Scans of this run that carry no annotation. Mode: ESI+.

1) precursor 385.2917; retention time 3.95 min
[385.294:100] [215.137:25] [267.181:21] [230.115:18] [257.186:18] [285.196:16] [383.332:16] [265.207:16] [274.990:15] [249.063:15] [245.046:14] [303.161:14] [193.089:13] [225.160:13] [300.108:13] [280.171:13] [317.130:12] [297.179:12] [222.077:12] [263.120:11] [227.143:11] [321.020:11] [327.178:11] [261.080:11] [229.048:11] [331.185:10] [368.097:10] [249.042:10]

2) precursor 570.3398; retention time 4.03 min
[184.073:100] [552.331:19] [201.128:11] [309.099:10] [284.094:9] [269.196:8] [412.215:8] [291.134:8] [340.033:8] [534.335:8] [496.179:8] [418.120:8] [516.315:8] [453.246:8] [551.316:8] [173.096:7] [442.313:7] [338.142:7] [333.163:7] [504.145:7] [553.322:7] [479.287:7] [243.168:7] [435.102:7] [456.132:7] [375.289:7] [236.067:7] [283.128:7]

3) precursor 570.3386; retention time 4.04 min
[184.074:100] [534.309:20] [185.077:15] [412.209:12] [552.331:12] [553.331:9] [369.113:9] [349.179:8] [291.089:8] [303.064:8] [250.109:7] [270.084:7] [567.293:7] [281.173:7] [407.153:7] [307.183:7] [363.125:7] [407.217:7] [283.172:7] [519.230:6] [184.116:6] [284.176:6] [486.239:6] [291.123:6] [193.057:6] [257.042:6] [319.057:6] [365.127:6]

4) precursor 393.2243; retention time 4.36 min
[393.221:100] [373.199:37] [257.189:34] [191.116:29] [231.104:28] [197.137:27] [229.192:25] [197.097:25] [347.189:25] [173.131:24] [386.124:23] [203.107:22] [313.141:21] [252.133:20] [374.269:20] [235.173:19] [391.230:19] [375.216:18] [269.147:18] [326.229:18] [199.155:18] [358.131:18] [271.100:18] [275.201:17] [273.073:17] [273.222:17] [190.090:16] [359.210:16]

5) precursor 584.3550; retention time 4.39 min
[184.074:100] [313.155:15] [185.078:15] [548.336:14] [442.175:14] [251.165:13] [476.156:12] [327.124:11] [289.139:11] [452.246:11] [270.170:11] [496.254:11] [197.131:11] [225.075:11] [295.148:10] [420.159:10] [248.066:10] [479.170:10] [233.151:10] [373.215:10] [385.159:10] [347.697:10] [189.065:10] [258.124:10] [569.263:10] [350.096:9] [582.195:9] [179.050:9]

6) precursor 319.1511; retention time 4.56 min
[189.056:100] [215.069:51] [317.199:34] [201.051:23] [190.058:20] [216.073:16] [253.133:16] [285.174:13] [290.021:13] [185.094:12] [255.172:12] [209.134:12] [183.016:12] [225.122:11] [287.226:11] [255.136:11] [214.125:11] [167.077:10] [204.071:10] [241.196:10] [207.055:9] [316.091:9] [227.180:9] [171.079:9] [185.126:9] [226.176:8] [262.005:8] [211.077:8]

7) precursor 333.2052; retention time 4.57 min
[287.200:100] [333.210:86] [315.125:84] [189.056:82] [253.189:76] [212.157:69] [213.135:63] [271.204:62] [253.159:60] [289.265:56] [285.177:54] [183.115:54] [201.053:52] [243.168:50] [272.183:50] [241.194:48] [229.167:46] [211.110:46] [213.092:46] [272.260:45] [169.108:45] [317.275:45] [181.099:44] [241.119:44] [263.135:44] [195.114:43] [249.230:43] [190.066:42]

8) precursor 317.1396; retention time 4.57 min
[189.056:100] [215.069:85] [216.071:50] [201.052:44] [190.058:32] [209.134:28] [191.063:18] [210.136:17] [211.147:15] [257.123:15] [167.078:14] [241.192:14] [213.155:13] [192.097:12] [251.183:11] [287.117:11] [199.082:11] [214.102:11] [224.117:11] [275.169:11] [178.096:10] [193.120:10] [177.075:10] [240.107:10] [198.170:9] [197.053:9] [215.141:9] [243.115:9]

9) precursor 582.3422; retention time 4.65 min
[184.074:100] [582.337:54] [497.215:24] [580.287:21] [385.202:20] [564.334:20] [510.215:19] [322.177:18] [256.209:17] [267.131:17] [414.227:17] [462.310:17] [245.201:17] [247.057:16] [344.150:16] [467.160:16] [508.287:16] [579.333:16] [562.259:16] [263.140:15] [363.225:15] [485.190:15] [344.106:15] [420.129:15] [221.061:15] [366.307:15] [395.704:15] [207.058:14]

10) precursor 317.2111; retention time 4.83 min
[253.197:100] [213.162:64] [211.147:53] [254.192:49] [299.203:48] [271.205:45] [185.131:36] [300.202:30] [223.149:29] [187.114:28] [216.113:28] [272.204:27] [189.129:27] [197.133:22] [252.145:22] [259.142:22] [256.192:21] [168.090:21] [224.158:21] [255.207:21] [278.144:21] [193.102:20] [222.083:19] [254.056:19] [229.195:18] [173.179:18] [263.129:17] [212.072:17]

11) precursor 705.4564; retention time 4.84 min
[299.201:100] [289.217:71] [271.206:65] [317.206:54] [375.209:50] [703.408:39] [351.212:36] [373.207:36] [335.218:35] [355.192:34] [184.071:32] [509.682:25] [366.239:24] [176.042:24] [270.017:24] [554.272:24] [363.164:22] [374.201:22] [254.120:22] [312.085:22] [441.225:21] [251.119:21] [269.182:21] [303.109:20] [356.146:20] [315.186:20] [482.219:20] [598.778:20]

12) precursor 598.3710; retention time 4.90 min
[184.073:100] [313.182:14] [580.376:14] [516.317:12] [419.219:12] [369.135:11] [420.233:10] [596.284:10] [372.150:9] [198.086:9] [329.181:9] [214.128:9] [467.253:9] [345.088:8] [535.306:8] [566.335:8] [508.688:8] [203.105:8] [460.095:8] [560.303:8] [466.256:7] [199.163:7] [309.122:7] [417.212:7] [412.207:7] [524.127:7] [287.210:7] [213.124:7]

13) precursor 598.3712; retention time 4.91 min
[184.074:100] [412.201:19] [191.139:13] [318.160:13] [534.323:12] [185.085:12] [313.168:12] [225.101:12] [341.177:11] [401.223:11] [358.119:10] [580.349:10] [435.241:10] [357.150:10] [274.039:10] [344.909:10] [423.277:10] [473.176:10] [318.107:9] [268.138:9] [174.060:9] [392.112:9] [238.193:9] [580.387:9] [334.183:9] [410.196:8] [504.335:8] [344.170:8]

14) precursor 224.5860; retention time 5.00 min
[187.072:100] [207.034:21] [197.127:15] [213.101:10] [199.070:9] [188.076:6]

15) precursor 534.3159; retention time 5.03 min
[184.075:100] [516.299:33] [259.137:29] [343.165:27] [297.187:24] [455.311:23] [475.222:23] [333.249:22] [515.311:22] [481.249:21] [258.141:21] [299.195:20] [204.138:20] [333.213:19] [400.128:19] [423.283:18] [207.134:18] [258.106:18] [399.186:18] [297.231:18] [387.224:18] [192.998:17] [237.111:17] [194.078:17] [419.296:17] [459.137:17] [245.141:17] [522.165:17]

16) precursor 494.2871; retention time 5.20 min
[335.261:100] [304.266:38] [243.210:26] [433.252:17] [492.282:17] [305.268:17] [227.143:17] [363.182:17] [424.103:16] [410.263:15] [395.301:15] [261.140:14] [185.140:14] [236.164:14] [187.090:13] [358.192:13] [198.143:13] [304.155:13] [333.038:13] [321.158:13] [340.149:12] [232.122:12] [271.115:12] [281.180:12] [295.090:12] [382.098:12] [392.260:12] [409.261:12]

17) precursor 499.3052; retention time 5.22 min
[499.302:100] [233.155:25] [187.149:19] [247.133:19] [407.295:14] [453.305:14] [454.307:13] [245.150:13] [325.172:12] [483.305:12] [213.164:11] [480.181:11] [497.282:10] [481.259:10] [497.323:10] [219.139:9] [392.252:9] [205.167:9] [291.179:9] [389.279:9] [209.066:9] [255.178:9] [455.305:9] [286.184:9] [481.292:9] [419.171:8] [173.131:8] [214.178:8]

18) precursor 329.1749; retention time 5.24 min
[283.170:100] [329.177:95] [201.096:40] [229.121:39] [227.106:21] [265.125:21] [323.158:21] [269.150:18] [229.089:17] [183.082:17] [314.187:17] [247.158:16] [211.092:16] [202.119:14] [271.089:14] [279.134:14] [294.169:13] [210.047:13] [230.128:12] [239.104:12] [181.098:12] [315.137:11] [301.129:11] [197.103:11] [253.120:11] [327.224:11] [184.123:11] [208.102:11]

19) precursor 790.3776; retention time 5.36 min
[387.179:100] [409.166:88] [184.073:33] [301.070:31] [405.253:22] [267.121:21] [601.263:20] [452.224:20] [496.273:19] [771.311:18] [403.185:18] [724.424:18] [417.234:17] [787.450:17] [425.138:16] [522.675:16] [757.327:16] [557.260:15] [517.360:15] [763.302:15] [325.170:15] [706.820:14] [787.314:14] [290.169:14] [487.177:14] [664.333:14] [590.270:13] [599.771:13]

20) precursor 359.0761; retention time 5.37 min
[344.050:100] [359.073:75] [329.030:37] [343.036:36] [328.053:31] [270.018:24] [313.028:21] [297.114:18] [286.010:16] [273.048:16] [299.050:15] [285.042:15] [330.036:14] [357.195:13] [303.053:11] [329.068:11] [224.138:11] [272.210:11] [257.039:11] [260.071:10] [347.242:10] [298.210:10] [195.091:9] [228.148:9] [284.067:9] [295.096:8] [331.210:8] [241.073:8]

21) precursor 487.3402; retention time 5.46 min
[441.339:100] [187.150:78] [423.325:77] [219.136:49] [205.153:47] [442.346:46] [451.321:40] [485.326:39] [189.163:37] [469.325:37] [285.187:32] [405.315:30] [203.144:29] [315.193:29] [214.128:28] [233.156:26] [215.140:26] [287.195:26] [363.259:26] [467.311:25] [249.151:24] [257.222:24] [309.221:24] [389.160:23] [376.299:23] [440.351:23] [185.094:22] [257.195:22]

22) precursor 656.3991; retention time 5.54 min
[357.202:100] [339.192:91] [340.195:22] [358.208:19] [653.371:6] [570.249:6] [654.330:6] [373.166:5] [547.292:5] [359.209:4] [339.151:4] [357.294:4] [412.664:4] [300.192:4] [591.744:4] [220.106:4] [382.109:4] [437.216:4] [611.290:4] [497.288:4] [355.182:3] [401.173:3] [654.425:3] [503.761:3] [280.141:3] [326.134:3] [586.227:3] [287.078:3]

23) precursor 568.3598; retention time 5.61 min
[184.076:100] [537.343:15] [511.351:13] [263.132:13] [565.302:12] [264.098:12] [388.302:11] [506.251:11] [249.137:11] [408.682:11] [296.065:10] [499.253:10] [553.237:10] [166.062:9] [275.000:9] [323.135:9] [330.154:9] [532.311:9] [341.238:9] [257.078:9] [328.182:9] [492.170:8] [568.363:8] [197.130:8] [205.153:8] [536.337:8] [315.071:8] [303.091:8]

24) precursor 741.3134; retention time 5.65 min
[741.314:100] [344.901:5] [683.435:5] [515.303:4] [364.162:4] [608.266:4] [551.489:4] [469.340:4] [521.249:4] [184.076:4] [195.119:4] [581.211:4] [408.248:4] [429.207:4] [579.305:4] [193.057:4] [231.165:4] [527.269:4] [739.363:3] [407.180:3] [394.059:3] [399.234:3] [315.115:3] [306.166:3] [533.285:3] [661.202:3] [315.154:3] [405.303:3]

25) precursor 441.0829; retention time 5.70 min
[379.032:100] [361.024:58] [312.999:41] [343.014:24] [169.104:21] [217.163:20] [412.295:19] [181.106:19] [411.199:19] [283.181:19] [347.325:18] [196.088:18] [393.668:18] [341.110:18] [309.213:17] [343.156:17] [344.025:17] [267.157:17] [285.219:17] [439.316:17] [221.115:17] [367.860:17] [374.257:17] [189.096:16] [193.103:16] [425.179:16] [184.099:16] [324.995:15]

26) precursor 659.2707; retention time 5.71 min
[659.274:100] [599.247:77] [572.262:53] [657.388:43] [600.256:42] [657.266:25] [391.206:19] [419.235:18] [571.255:17] [290.119:17] [505.748:17] [641.267:16] [279.176:15] [357.139:15] [581.247:15] [601.257:15] [582.245:14] [287.068:13] [560.257:13] [181.093:13] [431.205:12] [573.265:12] [583.251:12] [384.726:12] [393.215:12] [505.206:11] [177.222:11] [220.029:11]

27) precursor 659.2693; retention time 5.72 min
[659.270:100] [572.269:46] [600.266:35] [657.386:32] [573.258:22] [641.269:15] [184.074:14] [499.231:13] [615.296:13] [599.242:12] [642.258:12] [527.263:11] [657.264:11] [584.253:11] [366.237:10] [513.282:10] [598.288:10] [398.247:10] [500.242:9] [610.447:9] [190.166:9] [394.183:9] [436.478:9] [474.171:9] [571.270:9] [229.159:9] [501.673:9] [588.785:9]

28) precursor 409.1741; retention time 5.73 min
[409.176:100] [273.220:15] [274.226:6] [301.219:5] [175.151:5] [256.212:5] [228.162:5] [177.092:5] [179.040:4] [191.139:4] [205.156:4] [213.164:4] [333.139:4] [283.206:4] [345.184:4] [172.117:3] [221.151:3] [251.117:3] [253.066:3] [188.138:3] [192.156:3] [274.976:3] [302.217:3] [189.128:3] [363.291:3] [309.188:3] [325.188:3] [193.118:3]

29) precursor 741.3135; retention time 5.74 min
[741.310:100] [739.409:10] [361.122:9] [471.196:8] [613.750:8] [373.142:8] [334.231:7] [281.076:7] [681.297:7] [633.307:7] [363.217:7] [485.222:6] [525.253:6] [605.388:6] [515.297:6] [226.183:6] [497.284:6] [185.075:6] [191.106:6] [387.196:6] [364.270:6] [488.271:6] [277.144:6] [454.291:6] [184.076:6] [610.426:6] [739.517:6] [224.080:5]

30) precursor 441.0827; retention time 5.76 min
[379.033:100] [283.177:32] [361.025:27] [439.247:25] [184.073:22] [399.195:22] [217.162:20] [439.318:20] [380.185:19] [189.161:18] [197.092:18] [213.127:18] [433.021:18] [229.132:17] [359.071:17] [293.157:17] [393.311:17] [271.208:17] [343.279:16] [421.307:16] [171.116:16] [326.219:16] [177.178:15] [296.179:15] [341.322:15] [413.169:15] [227.181:15] [169.097:15]

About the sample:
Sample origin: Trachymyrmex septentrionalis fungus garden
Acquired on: maXis
Extract: dichloromethane/methanol
Material: fungus garden
Method: C18 reversed phase, ESI, maXis Q-TOF
Title: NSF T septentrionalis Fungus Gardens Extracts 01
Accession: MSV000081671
